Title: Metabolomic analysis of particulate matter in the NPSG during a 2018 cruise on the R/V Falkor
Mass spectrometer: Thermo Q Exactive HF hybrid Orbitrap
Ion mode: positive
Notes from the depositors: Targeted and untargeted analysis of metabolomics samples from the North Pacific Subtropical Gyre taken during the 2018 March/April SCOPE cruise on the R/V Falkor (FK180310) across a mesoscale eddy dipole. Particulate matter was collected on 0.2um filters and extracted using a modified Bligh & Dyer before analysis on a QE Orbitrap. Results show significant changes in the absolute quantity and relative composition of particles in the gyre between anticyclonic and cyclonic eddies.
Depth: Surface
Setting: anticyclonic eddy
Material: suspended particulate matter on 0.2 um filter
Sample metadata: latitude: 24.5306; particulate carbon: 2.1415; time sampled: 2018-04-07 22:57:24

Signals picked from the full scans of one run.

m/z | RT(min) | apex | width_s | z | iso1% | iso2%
315.180 | 13.80 | 5.2e4 | 48 | - | - | -
207.102 | 13.80 | 5.1e4 | 20 | - | - | -
119.069 | 13.80 | 5.1e4 | 9 | - | - | -
244.191 | 13.80 | 5.1e4 | 53 | - | - | -
222.149 | 13.80 | 5.1e4 | 30 | - | - | -
226.107 | 13.80 | 5.0e4 | 20 | - | - | -
83.050 | 13.80 | 4.8e4 | 50 | - | - | -
98.097 | 13.80 | 4.5e4 | 11 | - | - | -
95.049 | 13.82 | 9.4e4 | 7 | - | - | -
232.154 | 13.82 | 7.5e4 | 238 | - | - | -
133.101 | 13.82 | 7.3e4 | 70 | - | - | -
154.123 | 13.82 | 5.9e4 | 36 | - | - | -
241.155 | 13.82 | 5.5e4 | 169 | - | - | -
390.212 | 13.82 | 4.3e4 | 7 | - | - | -
320.170 | 13.83 | 7.4e4 | 138 | - | - | -
242.977 | 13.85 | 2.1e5 | 51 | - | - | -
280.263 | 13.85 | 1.0e5 | 452 | - | - | -
161.096 | 13.85 | 7.9e4 | 290 | - | - | -
299.149 | 13.85 | 5.8e4 | 78 | - | - | -
313.164 | 13.85 | 5.5e4 | 25 | - | - | -
285.005 | 13.86 | 1.5e5 | 40 | - | - | -
228.196 | 13.86 | 1.5e5 | 485 | - | - | -
473.958 | 13.86 | 1.0e5 | 32 | - | - | -
308.170 | 13.86 | 8.9e4 | 284 | - | - | -
156.102 | 13.86 | 7.3e4 | 322 | - | - | -
170.089 | 13.86 | 6.7e4 | 171 | - | - | -
300.982 | 13.86 | 4.9e4 | 14 | - | - | -
277.199 | 13.86 | 4.3e4 | 8 | - | - | -
327.993 | 13.88 | 1.0e5 | 45 | - | - | -
228.159 | 13.88 | 5.4e4 | 19 | - | - | -
243.159 | 13.88 | 4.6e4 | 9 | - | - | -
327.180 | 13.88 | 4.4e4 | 14 | - | - | -
94.546 | 13.89 | 2.9e5 | 36 | - | - | -
406.243 | 13.89 | 5.9e4 | 15 | - | - | -
182.045 | 13.89 | 4.8e4 | 13 | - | - | -
115.557 | 13.89 | 4.6e4 | 8 | - | - | -
336.202 | 13.91 | 2.2e5 | 294 | - | - | -
184.057 | 13.91 | 5.5e4 | 20 | - | - | -
113.096 | 13.91 | 4.8e4 | 16 | - | - | -
364.945 | 13.91 | 4.6e4 | 18 | - | - | -
243.207 | 13.91 | 3.9e4 | 7 | - | - | -
126.091 | 13.91 | 3.8e4 | 13 | - | - | -
98.069 | 13.92 | 6.6e4 | 118 | - | - | -
128.071 | 13.92 | 5.6e4 | 278 | - | - | -
313.143 | 13.92 | 5.6e4 | 325 | - | - | -
306.155 | 13.94 | 6.0e4 | 124 | - | - | -
183.113 | 13.94 | 4.1e4 | 8 | - | - | -
224.037 | 13.94 | 3.8e4 | 15 | - | - | -
279.159 | 13.95 | 5.3e4 | 15 | - | - | -
290.269 | 13.95 | 4.9e4 | 5 | - | - | -
276.196 | 13.97 | 2.1e5 | 480 | - | - | -
131.070 | 13.97 | 6.8e4 | 290 | - | - | -
364.196 | 13.97 | 5.8e4 | 23 | - | - | -
354.940 | 13.97 | 5.6e4 | 14 | - | - | -
436.254 | 13.97 | 4.5e4 | 18 | - | - | -
175.112 | 13.97 | 4.1e4 | 9 | - | - | -
156.983 | 13.98 | 8.5e4 | 208 | - | - | -
290.196 | 13.98 | 7.6e4 | 91 | - | - | -
316.212 | 13.98 | 5.8e4 | 297 | - | - | -
186.028 | 13.98 | 4.5e4 | 44 | - | - | -
142.123 | 13.98 | 4.3e4 | 20 | - | - | -
174.113 | 14.00 | 7.7e4 | 306 | - | - | -
332.170 | 14.00 | 4.5e4 | 41 | - | - | -
207.138 | 14.00 | 4.1e4 | 27 | - | - | -
226.976 | 14.01 | 9.0e4 | 33 | - | - | -
302.196 | 14.01 | 7.5e4 | 171 | - | - | -
286.967 | 14.01 | 6.9e4 | 29 | - | - | -
225.148 | 14.01 | 5.8e4 | 68 | - | - | -
84.056 | 14.01 | 5.7e4 | 44 | - | - | -
172.097 | 14.01 | 5.4e4 | 194 | - | - | -
138.055 | 14.01 | 5.2e4 | 48 | - | - | -
113.096 | 14.01 | 5.0e4 | 15 | - | - | -
85.077 | 14.01 | 4.9e4 | 5 | - | - | -
87.056 | 14.01 | 4.8e4 | 13 | - | - | -
152.082 | 14.01 | 4.6e4 | 27 | - | - | -
335.189 | 14.01 | 4.6e4 | 7 | - | - | -
266.160 | 14.01 | 4.4e4 | 16 | - | - | -
115.557 | 14.01 | 4.3e4 | 16 | - | - | -
117.102 | 14.01 | 4.0e4 | 8 | - | - | -
142.086 | 14.01 | 3.9e4 | 6 | - | - | -
227.294 | 14.01 | 3.8e4 | 9 | - | - | -
292.139 | 14.03 | 4.7e4 | 15 | - | - | -
249.185 | 14.03 | 4.3e4 | 7 | - | - | -
179.054 | 14.04 | 1.3e5 | 331 | - | - | -
350.217 | 14.04 | 1.0e5 | 275 | - | - | -
143.154 | 14.04 | 5.8e4 | 31 | - | - | -
278.211 | 14.04 | 5.4e4 | 14 | - | - | -
177.055 | 14.04 | 5.0e4 | 23 | - | - | -
382.243 | 14.04 | 5.0e4 | 30 | - | - | -
165.113 | 14.04 | 4.3e4 | 8 | - | - | -
418.244 | 14.04 | 4.1e4 | 19 | - | - | -
146.081 | 14.06 | 8.3e4 | 279 | - | - | -
140.107 | 14.09 | 5.1e4 | 142 | - | - | -
106.066 | 14.09 | 3.8e4 | 25 | - | - | -
286.165 | 14.09 | 3.8e4 | 5 | - | - | -
153.102 | 14.10 | 4.6e4 | 7 | - | - | -
183.078 | 14.10 | 4.2e4 | 26 | - | - | -
341.994 | 14.10 | 3.9e4 | 9 | - | - | -
215.164 | 14.12 | 9.1e4 | 295 | - | - | -
334.222 | 14.12 | 5.9e4 | 254 | - | - | -
127.112 | 14.12 | 4.9e4 | 52 | - | - | -
227.212 | 14.12 | 4.6e4 | 28 | - | - | -
325.201 | 14.12 | 4.4e4 | 16 | - | - | -
143.067 | 14.16 | 4.1e4 | 15 | - | - | -
220.118 | 14.16 | 3.9e4 | 8 | - | - | -
279.159 | 14.18 | 3.8e4 | 5 | - | - | -
189.160 | 14.19 | 6.2e4 | 24 | - | - | -
251.164 | 14.19 | 5.1e4 | 17 | - | - | -
228.131 | 14.19 | 3.8e4 | 14 | - | - | -
364.233 | 14.21 | 9.4e4 | 206 | - | - | -
129.091 | 14.21 | 7.2e4 | 302 | - | - | -
222.149 | 14.21 | 5.1e4 | 40 | - | - | -
173.117 | 14.21 | 4.6e4 | 10 | - | - | -
160.097 | 14.21 | 4.5e4 | 22 | - | - | -
357.971 | 14.21 | 4.0e4 | 28 | - | - | -
261.133 | 14.21 | 3.8e4 | 5 | - | - | -
173.081 | 14.22 | 5.6e4 | 147 | - | - | -
112.062 | 14.22 | 4.5e4 | 19 | - | - | -
95.050 | 14.24 | 8.6e4 | 16 | - | - | -
297.170 | 14.24 | 4.8e4 | 14 | - | - | -
316.175 | 14.25 | 5.9e4 | 106 | - | - | -
165.114 | 14.25 | 4.6e4 | 40 | - | - | -
253.180 | 14.25 | 4.2e4 | 24 | - | - | -
250.128 | 14.27 | 7.1e4 | 88 | - | - | -
207.102 | 14.27 | 4.4e4 | 8 | - | - | -
379.938 | 14.27 | 3.8e4 | 4 | - | - | -
97.076 | 14.29 | 2.5e5 | 44 | - | - | -
269.035 | 14.29 | 1.7e5 | 278 | - | - | -
127.087 | 14.29 | 1.5e5 | 41 | - | - | -
125.107 | 14.29 | 1.3e5 | 98 | - | - | -
282.970 | 14.29 | 1.3e5 | 70 | - | - | -
109.076 | 14.29 | 1.2e5 | 11 | - | - | -
195.025 | 14.29 | 1.1e5 | 37 | - | - | -
113.071 | 14.29 | 9.3e4 | 12 | - | - | -
140.082 | 14.29 | 9.1e4 | 27 | - | - | -
121.065 | 14.29 | 8.6e4 | 115 | - | - | -
240.957 | 14.29 | 8.1e4 | 43 | - | - | -
420.259 | 14.29 | 5.7e4 | 91 | - | - | -
272.970 | 14.29 | 5.7e4 | 20 | - | - | -
112.084 | 14.29 | 5.7e4 | 62 | - | - | -
286.967 | 14.29 | 5.6e4 | 10 | - | - | -
294.191 | 14.29 | 5.1e4 | 29 | - | - | -
153.102 | 14.29 | 4.9e4 | 10 | - | - | -
99.092 | 14.29 | 4.4e4 | 70 | - | - | -
216.123 | 14.29 | 4.2e4 | 7 | - | - | -
302.160 | 14.30 | 6.5e4 | 72 | - | - | -
142.002 | 14.30 | 4.5e4 | 14 | - | - | -
154.123 | 14.32 | 5.6e4 | 224 | - | - | -
149.133 | 14.32 | 4.7e4 | 56 | - | - | -
183.113 | 14.32 | 4.1e4 | 15 | - | - | -
322.186 | 14.33 | 1.1e5 | 271 | - | - | -
151.148 | 14.33 | 5.9e4 | 252 | - | - | -
292.139 | 14.33 | 4.7e4 | 26 | - | - | -
286.165 | 14.33 | 4.2e4 | 19 | - | - | -
184.057 | 14.33 | 4.0e4 | 8 | - | - | -
225.123 | 14.33 | 4.0e4 | 22 | - | - | -
184.105 | 14.33 | 3.9e4 | 10 | - | - | -
231.123 | 14.33 | 3.9e4 | 15 | - | - | -
324.202 | 14.35 | 9.0e4 | 243 | - | - | -
346.222 | 14.35 | 7.2e4 | 258 | - | - | -
197.154 | 14.35 | 7.0e4 | 289 | - | - | -
187.144 | 14.35 | 5.8e4 | 132 | - | - | -
304.212 | 14.35 | 4.8e4 | 39 | - | - | -
231.116 | 14.35 | 4.6e4 | 32 | - | - | -
160.012 | 14.35 | 3.9e4 | 12 | - | - | -
169.134 | 14.36 | 9.3e4 | 185 | - | - | -
95.049 | 14.36 | 7.3e4 | 6 | - | - | -
242.139 | 14.36 | 6.7e4 | 197 | - | - | -
97.040 | 14.36 | 6.5e4 | 308 | - | - | -
140.015 | 14.36 | 5.1e4 | 9 | - | - | -
290.269 | 14.36 | 4.8e4 | 116 | - | - | -
117.103 | 14.36 | 4.4e4 | 47 | - | - | -
338.217 | 14.36 | 4.2e4 | 43 | - | - | -
159.117 | 14.36 | 4.0e4 | 7 | - | - | -
335.189 | 14.36 | 3.9e4 | 6 | - | - | -
94.546 | 14.38 | 2.8e5 | 44 | - | - | -
143.070 | 14.38 | 4.9e4 | 41 | - | - | -
226.144 | 14.38 | 3.9e4 | 8 | - | - | -
313.164 | 14.41 | 4.1e4 | 6 | - | - | -
278.211 | 14.41 | 3.9e4 | 21 | - | - | -
143.107 | 14.41 | 3.9e4 | 13 | - | - | -
285.030 | 14.41 | 3.8e4 | 12 | - | - | -
200.008 | 14.41 | 3.8e4 | 10 | - | - | -
112.051 | 14.42 | 4.7e4 | 39 | - | - | -
272.149 | 14.42 | 4.7e4 | 66 | - | - | -
253.180 | 14.42 | 4.3e4 | 5 | - | - | -
251.164 | 14.42 | 4.1e4 | 23 | - | - | -
112.062 | 14.44 | 4.2e4 | 11 | - | - | -
116.071 | 14.45 | 1.2e5 | 405 | - | - | -
133.097 | 14.45 | 5.9e4 | 26 | - | - | -
95.049 | 14.47 | 8.6e4 | 10 | - | - | -
207.138 | 14.49 | 4.1e4 | 8 | - | - | -
394.244 | 14.50 | 5.4e4 | 18 | - | - | -
140.015 | 14.50 | 4.2e4 | 7 | - | - | -
277.199 | 14.50 | 3.8e4 | 8 | - | - | -
364.196 | 14.52 | 5.4e4 | 263 | - | - | -
202.108 | 14.52 | 5.0e4 | 8 | - | - | -
95.546 | 14.53 | 4.1e4 | 10 | - | - | -
91.030 | 14.53 | 3.9e4 | 17 | - | - | -
297.049 | 14.55 | 5.2e4 | 27 | - | - | -
